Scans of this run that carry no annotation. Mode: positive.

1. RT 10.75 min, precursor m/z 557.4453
    378.2898 [999]
    378.7904 [455]
    554.3964 [138]
    323.2222 [131]
    245.1543 [107]
    359.2441 [97]
    536.5466 [89]
    299.0657 [83]
    149.0750 [81]
    482.7908 [79]
    297.0999 [77]
    371.2224 [69]
    375.2664 [69]
    409.3210 [69]
    297.0777 [67]
    149.0126 [63]
    427.1931 [63]
    135.1188 [61]
    515.1869 [61]
    347.0927 [59]
    380.7987 [59]
    501.1993 [59]

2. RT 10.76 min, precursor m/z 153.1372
    153.1387 [999]
    136.9567 [66]

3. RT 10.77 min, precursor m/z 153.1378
    153.1372 [999]
    112.1118 [101]
    107.9540 [44]

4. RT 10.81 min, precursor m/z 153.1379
    153.1364 [999]
    113.0327 [111]
    135.9290 [50]
    127.9664 [32]

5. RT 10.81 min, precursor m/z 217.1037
    217.1053 [999]
    133.9270 [354]
    127.9760 [153]
    130.9987 [120]
    105.0670 [115]
    151.9391 [100]
    171.9489 [100]
    151.9267 [91]
    135.9250 [86]
    133.9088 [53]

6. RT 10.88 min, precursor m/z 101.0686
    101.0688 [999]
    88.9979 [184]
    90.9980 [102]
    98.0112 [102]
    88.0186 [93]

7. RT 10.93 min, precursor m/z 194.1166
    194.1145 [999]
    147.9784 [127]
    151.9446 [127]
    135.0477 [115]
    143.9769 [115]
    172.9782 [115]
    154.9660 [111]
    169.9724 [106]
    109.0761 [102]
    136.0467 [82]
    188.9564 [70]
    152.9532 [65]
    176.9464 [57]
    135.9176 [49]

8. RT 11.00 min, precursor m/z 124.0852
    124.0847 [999]
    83.0572 [67]
    107.0617 [60]

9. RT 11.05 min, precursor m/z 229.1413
    229.1414 [999]
    186.9763 [153]
    161.9972 [145]
    147.0914 [140]
    184.8889 [123]
    186.9502 [118]
    95.0846 [114]
    171.0646 [114]
    188.9495 [114]
    204.9492 [114]
    145.0744 [88]
    189.9920 [88]
    163.9602 [75]
    131.9946 [66]
    124.9636 [53]
    211.1280 [48]

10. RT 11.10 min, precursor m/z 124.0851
    124.0860 [999]
    83.0580 [60]
    122.0114 [16]
    116.9678 [13]

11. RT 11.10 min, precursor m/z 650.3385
    650.3347 [999]
    186.0728 [368]
    366.1405 [278]
    264.2718 [269]
    641.3395 [257]
    648.4349 [204]
    126.0536 [170]
    321.0150 [164]
    214.9948 [155]
    144.0654 [148]
    200.9718 [139]
    647.4299 [136]
    138.0569 [133]
    279.0047 [130]
    204.0852 [127]
    367.1397 [124]
    236.9903 [121]
    381.0342 [121]
    647.4941 [121]
    528.8291 [118]
    642.8544 [114]
    278.2144 [105]

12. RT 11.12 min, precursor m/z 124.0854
    124.0854 [999]
    83.0594 [22]
    78.0273 [18]
    116.9665 [14]
    115.9579 [13]
    106.8994 [10]

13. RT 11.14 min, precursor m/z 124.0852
    124.0847 [999]
    83.0547 [20]
    75.9461 [18]
    115.9641 [16]

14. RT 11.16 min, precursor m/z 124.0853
    124.0850 [999]
    82.0617 [28]
    121.9636 [26]
    82.9409 [22]

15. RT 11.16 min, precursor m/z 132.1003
    121.9645 [999]
    86.0932 [529]
    132.1010 [404]
    122.9686 [113]
    100.0086 [100]
    109.0208 [68]
    97.0115 [64]
    110.0116 [55]
    123.9629 [49]
    115.9635 [43]
    123.8769 [35]

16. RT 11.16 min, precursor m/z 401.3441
    111.1143 [999]
    184.0723 [999]
    217.9583 [926]
    243.1661 [926]
    383.3316 [902]
    123.1152 [829]
    357.7976 [829]
    371.8207 [829]
    197.1313 [780]
    362.2365 [780]
    399.2647 [780]
    163.0986 [707]
    173.0143 [707]
    384.3033 [707]
    390.2659 [707]
    388.7851 [658]
    81.0661 [634]
    264.2698 [634]
    334.2358 [634]
    380.2611 [634]
    131.0802 [585]
    226.8689 [585]

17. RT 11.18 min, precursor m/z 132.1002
    121.9647 [999]
    86.0941 [867]
    132.1003 [660]
    120.0293 [218]
    112.0165 [207]
    87.0993 [143]
    100.0089 [143]
    115.9635 [143]
    89.0050 [132]
    111.0246 [128]
    87.9978 [111]
    98.0042 [103]
    91.9605 [93]
    110.0149 [86]
    105.9468 [39]

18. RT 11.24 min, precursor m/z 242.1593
    228.1482 [999]
    229.1486 [317]
    219.1412 [261]
    190.0028 [244]
    240.1524 [212]
    166.9808 [171]
    191.0190 [167]
    145.9724 [160]
    209.1319 [150]
    135.9671 [111]
    193.0132 [108]
    155.9816 [104]
    199.2382 [104]
    176.9761 [101]
    175.9896 [97]
    231.1521 [90]
    160.9629 [87]
    175.9622 [84]
    176.0346 [84]
    218.1448 [84]
    181.1227 [80]
    170.0256 [73]

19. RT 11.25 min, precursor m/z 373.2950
    373.2980 [999]
    371.3083 [130]
    356.0672 [125]
    205.0404 [102]
    97.1010 [91]
    159.0042 [89]
    231.1942 [86]
    199.1312 [83]
    144.9822 [75]
    136.9670 [72]
    131.0014 [69]
    157.0140 [69]
    170.9966 [66]
    191.0198 [66]
    193.0182 [66]
    213.1680 [66]
    149.9801 [64]
    229.0110 [64]
    366.2044 [64]
    225.0943 [61]
    233.0715 [58]
    267.0036 [58]

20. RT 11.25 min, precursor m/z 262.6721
    228.1497 [999]
    240.1574 [822]
    190.0004 [721]
    166.9856 [444]
    261.1324 [399]
    205.0365 [343]
    231.1553 [262]
    241.1583 [252]
    229.1510 [242]
    208.0488 [237]
    219.1449 [222]
    221.0493 [217]
    85.0965 [212]
    100.1196 [202]
    176.9865 [192]
    205.7814 [187]
    207.0322 [187]
    240.9642 [187]
    256.8900 [187]
    168.9806 [177]
    240.8223 [172]
    191.9944 [161]

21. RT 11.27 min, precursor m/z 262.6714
    261.1285 [999]
    166.9842 [469]
    205.0374 [282]
    219.1397 [282]
    231.1523 [252]
    201.1298 [212]
    229.1510 [207]
    244.8329 [202]
    229.1283 [197]
    192.9942 [182]
    229.0969 [177]
    240.1596 [166]
    237.9983 [156]
    98.1003 [151]
    168.9808 [151]
    210.0133 [151]
    208.0184 [146]
    225.0373 [146]
    232.0622 [141]
    189.9923 [131]
    116.9682 [121]
    125.0793 [121]

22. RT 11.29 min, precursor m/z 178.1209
    178.1237 [999]
    119.0476 [153]
    135.9239 [121]
    120.0438 [98]
    136.0939 [85]
    125.9626 [69]
    91.0472 [55]

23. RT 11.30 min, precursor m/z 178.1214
    178.1200 [999]
    119.0465 [176]
    135.9268 [143]
    155.9363 [97]
    168.1073 [93]
    126.0695 [87]
    117.9221 [73]
    135.0932 [73]
    121.0613 [63]
    121.0825 [53]
    137.9190 [53]

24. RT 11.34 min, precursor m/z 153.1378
    153.1371 [999]
    109.1006 [85]
    133.9755 [62]
    133.9273 [59]

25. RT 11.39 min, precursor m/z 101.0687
    101.0689 [999]
    89.0007 [71]

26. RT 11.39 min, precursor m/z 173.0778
    173.0789 [999]
    133.9281 [136]
    154.9688 [132]
    134.9551 [122]
    148.9380 [93]
    132.9871 [82]
    148.9765 [79]
    150.9228 [68]
    153.9616 [68]
    130.0587 [64]
    132.9278 [61]
    151.9340 [61]
    135.1005 [43]

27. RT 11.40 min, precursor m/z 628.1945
    371.1025 [999]
    355.0732 [742]
    299.0612 [485]
    223.0591 [422]
    285.0085 [420]
    225.0424 [274]
    445.1241 [236]
    356.0699 [218]
    359.0300 [218]
    373.1021 [197]
    297.0834 [173]
    372.1022 [144]
    357.0694 [127]
    446.1231 [124]
    207.0312 [120]
    429.0867 [112]
    281.0542 [108]
    224.0633 [101]
    300.0604 [96]
    267.0044 [89]
    268.9763 [80]
    286.0104 [72]

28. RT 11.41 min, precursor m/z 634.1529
    634.1488 [999]
    223.0627 [71]
    357.0743 [54]
    371.0945 [54]
    447.1360 [52]
    355.0695 [51]
    631.4609 [50]
    358.0618 [46]
    372.1011 [46]
    226.0325 [42]
    266.9964 [42]
    335.1400 [38]
    613.0065 [38]
    598.4256 [37]
    631.6127 [36]
    225.0609 [35]
    375.1021 [35]
    124.9999 [33]
    136.0620 [33]
    226.1572 [33]
    254.9499 [33]
    142.9962 [32]

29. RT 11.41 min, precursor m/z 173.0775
    173.0798 [999]
    169.0401 [149]
    151.9394 [103]
    130.0568 [82]
    130.9283 [82]
    127.9808 [53]

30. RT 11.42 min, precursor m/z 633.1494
    633.1503 [999]
    373.1015 [136]
    372.0979 [130]
    371.1008 [112]
    374.0998 [112]
    357.0678 [98]
    223.0648 [78]
    447.1081 [70]
    299.0623 [67]
    301.0611 [64]
    355.0690 [62]
    356.0724 [62]
    224.0621 [55]
    300.0677 [46]
    225.0628 [42]
    446.1190 [38]
    225.0406 [36]
    285.0060 [34]
    375.0950 [33]
    447.1400 [33]
    227.0415 [31]
    297.0781 [28]

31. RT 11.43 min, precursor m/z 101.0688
    101.0684 [999]
    99.5095 [68]
    88.5230 [61]
    98.0039 [61]
    91.0054 [36]

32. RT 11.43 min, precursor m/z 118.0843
    118.0840 [999]
    101.0619 [88]
    106.0129 [60]
    92.9411 [57]
    107.0206 [57]

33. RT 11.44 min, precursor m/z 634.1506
    634.1530 [999]
    372.1093 [127]
    225.0376 [113]
    357.0666 [95]
    225.0580 [91]
    631.4195 [90]
    226.0388 [88]
    374.0936 [86]
    299.0811 [81]
    373.0975 [81]
    631.4681 [79]
    453.6574 [77]
    281.0569 [74]
    362.0206 [70]
    302.0614 [66]
    252.1142 [63]
    285.0100 [63]
    387.1763 [63]
    206.9204 [59]
    300.0964 [59]
    570.7128 [57]
    291.1426 [56]

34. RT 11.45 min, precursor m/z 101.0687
    101.0692 [999]
    98.0042 [268]
    89.0000 [80]

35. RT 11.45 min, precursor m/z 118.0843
    118.0841 [999]
    103.9419 [65]
    94.9488 [54]
    77.9280 [46]
    78.9275 [44]

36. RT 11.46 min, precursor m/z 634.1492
    634.1575 [999]
    374.0979 [282]
    373.0999 [266]
    357.0670 [165]
    341.0329 [127]
    287.9938 [119]
    228.0346 [114]
    358.0717 [111]
    514.7771 [103]
    372.1091 [93]
    375.0939 [85]
    287.0421 [83]
    632.5263 [83]
    198.0779 [80]
    317.8268 [80]
    527.5786 [80]
    385.3538 [75]
    448.1100 [75]
    631.4296 [75]
    140.0639 [72]
    371.1038 [72]
    226.0645 [70]

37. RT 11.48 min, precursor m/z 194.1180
    194.1140 [999]
    135.0414 [390]
    136.0458 [145]
    154.9617 [116]
    134.0684 [113]
    167.1171 [87]
    152.1211 [84]
    151.9455 [48]
    150.9853 [39]

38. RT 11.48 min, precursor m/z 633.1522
    633.1478 [999]
    373.0964 [277]
    356.0623 [143]
    224.0613 [132]
    287.0125 [115]
    631.6068 [111]
    357.0642 [109]
    372.1006 [100]
    301.0653 [96]
    630.3752 [89]
    269.9887 [81]
    299.0501 [81]
    446.1027 [81]
    281.0470 [77]
    355.0790 [75]
    631.4492 [75]
    371.0999 [72]
    447.1260 [72]
    140.0635 [70]
    623.4433 [70]
    282.0481 [68]
    366.8148 [68]

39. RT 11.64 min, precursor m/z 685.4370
    685.4407 [999]
    683.4605 [125]
    683.5303 [110]
    549.4821 [96]
    277.2184 [86]
    510.2833 [86]
    247.0130 [79]
    253.0417 [76]
    171.0332 [74]
    237.1039 [74]
    682.4922 [74]
    310.6849 [71]
    83.0861 [64]
    313.2872 [64]
    585.4017 [64]
    188.0222 [61]
    344.1447 [61]
    674.9023 [61]
    422.2454 [59]
    525.8398 [59]
    196.8629 [56]
    245.2227 [56]

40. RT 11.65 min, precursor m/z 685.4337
    685.4370 [999]
    683.4986 [87]
    683.4418 [83]
    682.6301 [68]
    498.4170 [62]
    629.1845 [60]
    406.2168 [56]
    295.8802 [50]
    649.1467 [50]
    317.2145 [48]
    97.0614 [46]
    344.2894 [46]
    539.4974 [46]
    683.2156 [46]
    116.0688 [45]
    314.8471 [45]
    375.3026 [45]
    621.1514 [45]
    403.2664 [43]
    194.0495 [41]
    547.5118 [41]
    579.9787 [41]

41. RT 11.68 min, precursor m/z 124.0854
    124.0853 [999]
    83.0598 [17]
    115.9592 [16]
    100.9456 [9]

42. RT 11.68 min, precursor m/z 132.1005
    121.9641 [999]
    86.0933 [519]
    132.0995 [494]
    123.9618 [138]
    115.9639 [100]
    100.0103 [64]
    110.0118 [62]
    87.0983 [50]
    121.9402 [48]
    111.0187 [40]

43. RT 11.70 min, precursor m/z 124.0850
    124.0847 [999]
    115.9633 [40]
    83.0562 [23]
    121.9383 [11]

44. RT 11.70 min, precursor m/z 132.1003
    121.9645 [999]
    86.0932 [400]
    132.1004 [298]
    123.9616 [185]
    111.0173 [171]
    100.0119 [127]
    110.0145 [77]
    98.0066 [73]
    112.0180 [62]
    115.9599 [58]
    120.9667 [52]
    121.0123 [50]

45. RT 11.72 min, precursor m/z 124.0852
    124.0851 [999]
    115.9633 [14]
    106.0298 [9]

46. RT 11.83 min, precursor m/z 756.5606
    756.5572 [999]
    184.0731 [60]
    329.2567 [31]
    755.0471 [29]
    754.5294 [28]
    339.2864 [27]
    275.1777 [25]
    710.0507 [24]
    502.3466 [21]
    754.4633 [20]
    245.0194 [20]
    341.3072 [17]
    753.4977 [17]
    265.2711 [16]
    406.0936 [16]
    124.9984 [16]
    181.1251 [16]
    401.0189 [16]
    453.9412 [15]
    157.1261 [15]
    251.2320 [15]
    458.6709 [15]

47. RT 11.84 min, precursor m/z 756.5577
    756.5575 [999]
    184.0731 [88]
    753.5407 [27]
    425.2902 [19]
    752.4209 [17]
    754.4938 [17]
    550.5043 [16]
    130.8293 [15]
    594.9694 [15]
    703.1365 [15]
    142.9384 [15]
    277.2196 [15]
    389.2211 [14]
    747.4946 [14]
    661.3305 [13]
    695.5757 [13]
    168.0358 [13]
    194.9998 [13]
    754.5394 [13]
    126.0888 [12]
    318.3050 [12]
    457.2770 [12]

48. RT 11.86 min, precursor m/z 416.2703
    404.7610 [999]
    395.7554 [648]
    396.7534 [496]
    85.0244 [199]
    405.7583 [192]
    397.2607 [182]
    398.9885 [169]
    396.3819 [165]
    388.2578 [155]
    394.2506 [138]
    406.2515 [135]
    395.9503 [128]
    405.7871 [128]
    145.0478 [125]
    275.0711 [115]
    406.7504 [115]
    295.0959 [111]
    181.9491 [108]
    295.6818 [108]
    380.6586 [108]
    300.2930 [101]
    369.2221 [101]

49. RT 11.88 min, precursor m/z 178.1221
    178.1246 [999]
    153.9308 [182]
    119.0468 [151]
    137.9221 [124]
    91.0529 [112]
    120.0510 [93]
    171.9482 [89]
    135.9195 [66]
    151.0843 [62]

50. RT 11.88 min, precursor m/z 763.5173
    101.0690 [999]
    184.0728 [284]
    763.5240 [143]
    759.5604 [110]
    760.5892 [104]
    282.2876 [82]
    663.4609 [56]
    678.6102 [56]
    301.2910 [54]
    619.0092 [53]
    425.0001 [50]
    352.8125 [48]
    414.2212 [48]
    102.0710 [45]
    339.3011 [45]
    149.0981 [42]
    503.1729 [42]
    528.5352 [42]
    104.1017 [41]
    129.0548 [39]
    144.0632 [39]
    330.2734 [39]

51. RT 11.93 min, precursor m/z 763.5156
    101.0688 [999]
    184.0726 [325]
    761.6151 [103]
    761.5747 [83]
    760.5757 [76]
    102.0701 [62]
    645.4400 [60]
    759.5962 [55]
    168.0748 [54]
    760.6104 [51]
    759.5653 [48]
    287.1714 [44]
    739.0235 [37]
    230.0665 [35]
    345.2311 [35]
    459.2450 [34]
    101.0412 [32]
    238.9426 [32]
    760.4699 [32]
    203.1758 [31]
    257.9774 [31]
    301.1949 [31]

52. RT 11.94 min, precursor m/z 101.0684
    101.0688 [999]
    98.0064 [67]
    90.1190 [31]
    89.0025 [28]

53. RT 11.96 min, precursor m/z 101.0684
    101.0684 [999]
    98.0044 [40]

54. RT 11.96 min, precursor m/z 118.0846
    118.0839 [999]
    98.9491 [53]
    76.9304 [44]
    80.9374 [35]

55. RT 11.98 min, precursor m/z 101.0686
    101.0691 [999]
    98.0035 [83]
    98.0408 [58]
    89.0004 [48]
    79.9939 [43]

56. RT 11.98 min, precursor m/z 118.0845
    118.0830 [999]
    98.9477 [86]
    76.9267 [57]
    104.9352 [40]

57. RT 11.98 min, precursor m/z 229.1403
    229.1416 [999]
    181.9799 [132]
    128.0808 [122]
    118.9632 [106]
    186.9657 [103]
    163.9607 [75]
    119.9732 [72]
    147.0840 [63]
    190.0940 [60]
    184.8828 [53]

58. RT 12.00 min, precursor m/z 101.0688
    101.0695 [999]
    98.0041 [110]

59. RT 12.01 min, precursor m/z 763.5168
    101.0678 [999]
    184.0717 [325]
    763.5200 [241]
    760.5792 [112]
    186.0779 [109]
    102.0729 [86]
    761.5920 [73]
    386.7223 [67]
    439.2361 [63]
    701.3293 [59]
    100.9720 [57]
    641.2574 [57]
    382.8038 [54]
    511.8641 [49]
    696.0375 [49]
    424.7306 [47]
    318.3003 [46]
    394.3241 [46]
    146.9805 [42]
    176.9899 [41]
    689.3360 [39]
    760.0348 [39]

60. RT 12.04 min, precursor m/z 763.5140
    101.0690 [999]
    184.0724 [400]
    760.5890 [91]
    185.0736 [71]
    759.5712 [62]
    631.4818 [43]
    172.1126 [42]
    761.5031 [42]
    594.7097 [39]
    761.2924 [38]
    235.9787 [37]
    325.8076 [37]
    557.8856 [37]
    761.5734 [37]
    186.0737 [34]
    363.1589 [34]
    496.2946 [34]
    643.4340 [34]
    760.4802 [34]
    167.9817 [33]
    173.0914 [33]
    276.3101 [33]

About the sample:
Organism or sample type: Mus musculus
MS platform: maXis
Preparation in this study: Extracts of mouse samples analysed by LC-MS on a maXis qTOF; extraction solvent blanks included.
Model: MUP-uPA
Genotype: Iga knockout
Study: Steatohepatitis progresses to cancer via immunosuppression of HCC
